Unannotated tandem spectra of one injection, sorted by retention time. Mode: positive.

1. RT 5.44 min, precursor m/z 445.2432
173.0827|100, 155.0719|80, 217.1046|36, 445.2426|24, 111.0430|21, 255.1570|16
256.1604|14, 155.0978|13, 137.0546|13, 273.1760|11

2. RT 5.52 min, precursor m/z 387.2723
387.2739|100, 172.9429|10, 188.9884|9, 165.0172|7, 113.0599|7, 183.0796|7
306.1142|6, 214.9086|6, 221.1574|6, 113.9670|6

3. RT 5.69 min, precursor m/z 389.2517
389.2484|100, 149.0224|22, 186.9597|18, 315.1960|17, 218.0637|17, 227.1741|15
191.1324|14, 215.1221|14, 289.9415|14, 264.2396|12

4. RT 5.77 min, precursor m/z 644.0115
644.0079|100, 602.0270|41, 518.0023|29, 415.1259|21, 282.9085|19, 194.1533|18
372.9641|17, 603.0323|17, 397.1273|16, 163.0735|16

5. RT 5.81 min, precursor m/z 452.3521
353.2485|100, 354.2522|33, 203.1464|14, 297.1866|13, 355.2641|11, 298.1837|8
100.1098|8, 191.1456|7, 238.1197|6, 161.1295|5

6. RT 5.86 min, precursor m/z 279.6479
184.0715|100, 185.0799|32, 112.9898|29, 198.9689|24, 180.9209|23, 149.0151|17
228.9791|17, 210.9588|17, 250.1205|16, 168.0218|16

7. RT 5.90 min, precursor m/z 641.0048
602.0259|100, 641.0100|36, 330.9933|34, 622.0259|32, 204.1844|31, 333.1138|30
538.0167|29, 518.0288|28, 231.1193|27, 320.9853|27

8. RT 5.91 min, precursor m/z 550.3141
337.2737|100, 97.0990|23, 338.2764|19, 110.1100|14, 245.2249|11, 196.8460|10
265.2384|9, 449.2377|9, 288.0822|8, 111.0785|8

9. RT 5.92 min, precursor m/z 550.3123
337.2756|100, 158.9960|11, 131.0704|11, 338.2752|10, 107.0823|10, 95.0835|10
196.9719|10, 97.0951|9, 263.2478|9, 443.9361|9

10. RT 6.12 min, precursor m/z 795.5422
795.5509|100, 230.1051|11, 451.1260|9, 278.1975|9, 622.0347|9, 206.9396|9
631.0225|9, 715.9774|8, 467.1830|8, 138.0633|8

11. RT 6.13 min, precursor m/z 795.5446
795.5419|100, 711.9257|17, 256.0549|8, 438.9717|7, 458.0825|7, 537.7448|6
365.1360|6, 731.9389|6, 427.2544|6, 207.9925|5

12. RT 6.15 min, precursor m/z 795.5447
795.5402|100, 730.1603|14, 588.9759|12, 602.0250|12, 441.0837|10, 340.1458|10
515.3124|10, 272.1523|9, 414.1707|9, 260.1590|9

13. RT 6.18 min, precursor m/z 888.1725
267.1573|100, 643.9984|48, 268.1557|35, 182.1090|19, 131.0823|19, 437.1802|16
667.9955|14, 287.1639|14, 195.0778|13, 210.0500|13

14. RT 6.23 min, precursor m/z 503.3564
503.3588|100, 253.0716|15, 168.9896|14, 192.0603|12, 314.2698|12, 315.2776|12
273.1828|11, 313.0835|10, 131.0860|10, 310.0956|9

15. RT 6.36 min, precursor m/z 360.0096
163.0767|100, 207.9867|18, 299.2034|17, 179.0007|15, 105.0290|13, 164.0699|13
193.1016|12, 299.1609|11, 278.1877|10, 303.1606|10

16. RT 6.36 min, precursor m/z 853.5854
853.5804|100, 117.0915|5, 741.4602|4, 644.0058|4, 763.4070|3, 270.1429|3
647.3133|3, 495.2415|3, 418.8239|3, 773.2744|3

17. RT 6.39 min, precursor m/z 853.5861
853.5880|100, 479.1331|10, 239.1262|5, 843.2400|5, 323.2061|4, 477.0177|4
637.2651|4, 258.1517|4, 542.2193|4, 223.1136|3

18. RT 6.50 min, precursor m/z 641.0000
562.3456|100, 602.9969|91, 303.1473|77, 602.0397|75, 605.4064|73, 579.1807|73
157.1202|70, 313.2679|69, 285.0450|68, 343.6580|67

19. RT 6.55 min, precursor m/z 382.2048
191.1433|100, 192.1459|21, 167.0467|14, 191.1768|10, 107.0765|9, 109.0636|9
340.3321|9, 135.0789|9, 156.0666|9, 210.0593|8

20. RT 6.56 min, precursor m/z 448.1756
404.1880|100, 405.1907|27, 448.1778|24, 155.0164|23, 192.0793|13, 241.1970|11
393.1246|11, 289.1279|10, 422.2260|10, 179.0176|10

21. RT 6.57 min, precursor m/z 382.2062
191.1414|100, 155.0138|19, 250.9922|13, 335.1848|12, 192.1434|11, 357.1877|10
217.9636|10, 268.2059|9, 295.1943|8, 169.1049|7

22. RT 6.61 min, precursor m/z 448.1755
448.1757|100, 404.1847|59, 157.1186|11, 284.1722|11, 405.1931|11, 331.1598|10
186.0412|10, 406.1911|10, 252.1438|9, 345.1184|9

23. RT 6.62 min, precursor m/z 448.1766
448.1772|100, 404.1880|70, 405.1842|10, 358.2178|8, 406.1907|8, 246.1185|7
177.1302|7, 259.1777|7, 175.1315|6, 284.0725|6

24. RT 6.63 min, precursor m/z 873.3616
448.1775|100, 449.1820|32, 404.1826|25, 450.1795|7, 405.1856|6

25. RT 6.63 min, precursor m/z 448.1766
448.1743|100, 404.1880|56, 173.1302|25, 405.1893|13, 287.1989|8, 232.0379|8
259.1679|7, 406.1771|6, 362.0716|6, 161.0939|6

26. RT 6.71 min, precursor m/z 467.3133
467.3138|100, 339.1664|24, 357.1786|14, 268.1404|13, 161.0140|13, 361.1909|13
137.1386|13, 233.1873|12, 105.0662|12, 357.1992|12

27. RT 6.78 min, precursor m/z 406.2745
191.1437|100, 239.1364|26, 161.0991|14, 223.1069|11, 135.0776|10, 175.1110|8
192.1461|7, 265.1933|6, 214.1023|6, 333.0993|6

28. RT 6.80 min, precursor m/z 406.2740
191.1453|100, 239.1409|80, 240.1478|44, 161.0966|40, 256.1387|31, 364.2417|21
135.0765|18, 325.1399|18, 223.1069|18, 243.1014|17

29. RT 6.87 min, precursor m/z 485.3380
447.2960|100, 389.2535|85, 297.1903|71, 99.0752|69, 371.2485|63, 168.0004|59
246.1440|59, 203.0587|56, 215.1656|56, 301.2557|50

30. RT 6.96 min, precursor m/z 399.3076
399.3091|100, 341.1767|24, 359.1861|10, 288.9440|8, 357.1540|8, 125.9572|8
163.0116|7, 191.0845|6, 352.9609|5, 211.0049|5

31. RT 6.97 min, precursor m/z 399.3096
399.3102|100, 357.1552|12, 341.1920|9, 149.0460|6, 312.2967|6, 245.0648|6
290.0028|5, 315.1175|5, 205.0276|5, 115.9817|5

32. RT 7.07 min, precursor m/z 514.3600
389.2483|100, 331.2067|40, 447.2904|39, 175.1342|27, 505.3250|22, 313.2023|19
273.1700|19, 371.2365|18, 488.3246|17, 117.0897|15

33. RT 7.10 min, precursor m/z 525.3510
525.3490|100, 389.2436|5, 448.3027|4, 140.1098|4, 318.1631|4, 325.2151|4
483.2920|3, 327.2052|3, 252.1481|3, 168.1125|3

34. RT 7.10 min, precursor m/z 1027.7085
1027.7072|100, 508.2869|5, 723.3436|5, 461.2413|4, 683.4085|4, 185.0767|4
665.3853|4, 562.9346|4, 716.4786|4, 780.5601|3

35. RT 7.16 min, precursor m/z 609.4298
307.2048|100, 308.2003|19, 309.2305|17, 326.2207|14, 156.0452|13, 347.1983|13
323.1834|12, 223.1320|11, 311.2592|11, 242.0550|11

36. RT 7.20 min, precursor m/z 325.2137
144.0924|100, 125.1344|76, 293.2485|72, 128.0413|68, 235.1221|65, 229.1420|57
266.2471|55, 168.0828|54, 323.2444|52

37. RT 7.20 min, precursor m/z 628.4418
325.2144|100, 326.2206|24, 327.2301|12, 625.0323|5

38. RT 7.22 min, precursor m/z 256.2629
256.2665|100, 102.0896|20, 133.0994|18, 173.1562|18, 145.1066|16, 238.2457|11
185.1403|11, 243.1648|10, 119.0858|10, 130.0827|9

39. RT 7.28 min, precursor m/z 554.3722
554.3703|100, 117.0923|6, 429.2926|4, 157.1072|3, 284.1439|3, 164.0380|3
389.2499|3, 506.3662|3, 231.0882|3, 505.3503|3

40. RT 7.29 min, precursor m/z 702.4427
211.1318|100, 111.0459|58, 229.1400|49, 184.0749|41, 311.2950|31, 129.0564|30
457.2765|30, 439.2696|30, 339.1834|28, 193.1244|23

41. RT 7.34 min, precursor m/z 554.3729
554.3727|100, 340.3229|11, 123.1177|7, 389.2597|6, 552.4120|6, 102.0952|6
171.1443|5, 413.0258|5, 341.3254|4, 277.0980|4

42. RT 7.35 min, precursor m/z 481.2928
481.2990|100, 355.2242|79, 356.2295|14, 178.9441|7, 429.2988|6, 276.1183|6
380.9718|6, 167.9921|5, 419.2086|5, 229.0712|5

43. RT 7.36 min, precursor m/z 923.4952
923.4954|100, 481.2956|17, 482.2955|5, 644.0072|4, 375.1911|3, 864.9221|2
368.3136|2, 402.2339|2, 357.1530|2, 165.1316|2

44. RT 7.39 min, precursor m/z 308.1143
167.9939|100, 308.1158|20, 166.9794|15, 191.1776|15, 191.1413|14, 123.1054|13
218.1158|11, 135.0079|10, 228.2294|10, 192.8839|9

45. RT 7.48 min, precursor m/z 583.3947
583.3919|100, 389.2481|7, 558.0078|5, 505.3386|4, 175.1316|3, 447.2977|3
545.3616|2, 233.1720|2, 223.1038|2, 117.0923|2

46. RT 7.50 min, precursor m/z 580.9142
117.0921|100, 447.2943|76, 389.2517|71, 331.2081|62, 233.1746|47, 505.3373|43
157.1047|40, 175.1351|39, 448.2900|39, 563.3818|38

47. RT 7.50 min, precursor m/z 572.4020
389.2499|100, 505.3298|89, 117.0909|67, 331.2066|63, 371.2413|41, 447.2903|37
175.1330|32, 313.1985|30, 233.1747|27, 390.2623|18

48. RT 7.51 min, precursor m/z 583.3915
583.3878|100, 389.2498|5, 505.3318|5, 117.0920|4, 175.1297|4, 313.1992|3
259.2408|3, 558.0085|2, 182.0819|2, 563.3798|2

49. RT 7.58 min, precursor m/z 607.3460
607.3440|100, 435.1956|6, 379.1721|5, 309.2786|2, 127.1447|2, 173.0907|2
397.1710|2, 307.2146|2, 555.4376|2, 298.1746|2

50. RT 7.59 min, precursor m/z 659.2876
659.2830|100, 640.3156|2, 639.2900|2, 391.1610|2, 149.0631|2, 583.2623|2
167.0851|2, 161.1279|1, 322.1757|1, 582.2515|1

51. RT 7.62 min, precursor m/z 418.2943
418.2933|100, 306.1666|34, 95.0480|19, 169.0546|15, 345.2742|12, 158.9584|8
364.2656|8, 304.1585|8, 358.1469|8, 240.9958|7

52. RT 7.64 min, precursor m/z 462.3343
191.1419|100, 192.1503|32, 239.1388|25, 295.2052|18, 240.1427|18, 247.2057|16
248.2205|11, 414.3924|11, 161.0973|10, 147.0821|10

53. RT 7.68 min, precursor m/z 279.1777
105.0692|100, 133.0647|51, 135.0786|45, 151.0743|21, 103.0559|10, 106.0734|10
104.0620|9, 104.9408|9, 134.0655|9, 134.0927|8

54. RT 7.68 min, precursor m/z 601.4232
447.2910|100, 389.2546|59, 117.0940|44, 175.1355|37, 186.1227|36, 505.3343|35
506.3409|35, 255.1597|33, 448.3047|27, 233.1783|27

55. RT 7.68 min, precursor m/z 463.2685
302.1589|100, 301.1568|73, 461.3289|59, 299.0450|46, 273.8624|43, 137.0918|36
191.1429|36, 239.1388|31, 167.9887|29, 190.0401|29

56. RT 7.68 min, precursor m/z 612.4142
612.4117|100, 175.1343|4, 389.2444|4, 447.2903|4, 173.0822|3, 331.2090|3
117.0937|2, 563.3733|2, 96.0851|2, 150.0891|2

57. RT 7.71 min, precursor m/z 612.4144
612.4129|100, 389.2504|4, 447.2926|3, 175.1337|3, 331.2060|2, 563.3979|2
448.2917|2, 157.0986|2, 233.1785|2, 429.2813|2

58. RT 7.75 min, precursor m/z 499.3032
499.3032|100, 335.2186|10, 236.1237|4, 167.9956|3, 215.0786|3, 321.1636|3
197.1307|3, 181.1068|3, 239.1807|3, 204.1128|3

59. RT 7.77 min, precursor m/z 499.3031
499.2988|100, 299.2033|18, 152.0898|14, 165.0826|13, 119.0837|12, 335.1986|12
190.1002|11, 165.9811|10, 337.2260|10, 191.1119|10

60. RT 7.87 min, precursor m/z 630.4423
233.1744|100, 447.2938|97, 505.3344|81, 389.2488|78, 117.0910|73, 175.1304|60
448.2977|60, 390.2641|38, 563.3814|36, 234.1812|31

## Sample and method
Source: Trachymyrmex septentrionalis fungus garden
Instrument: maXis
Extract: dichloromethane-methanol 2:1
Method: reverse phase C18, ESI positive, maXis Q-TOF
Material: fungus garden
Latitude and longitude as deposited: 33.08 N, 81.77 W
Project: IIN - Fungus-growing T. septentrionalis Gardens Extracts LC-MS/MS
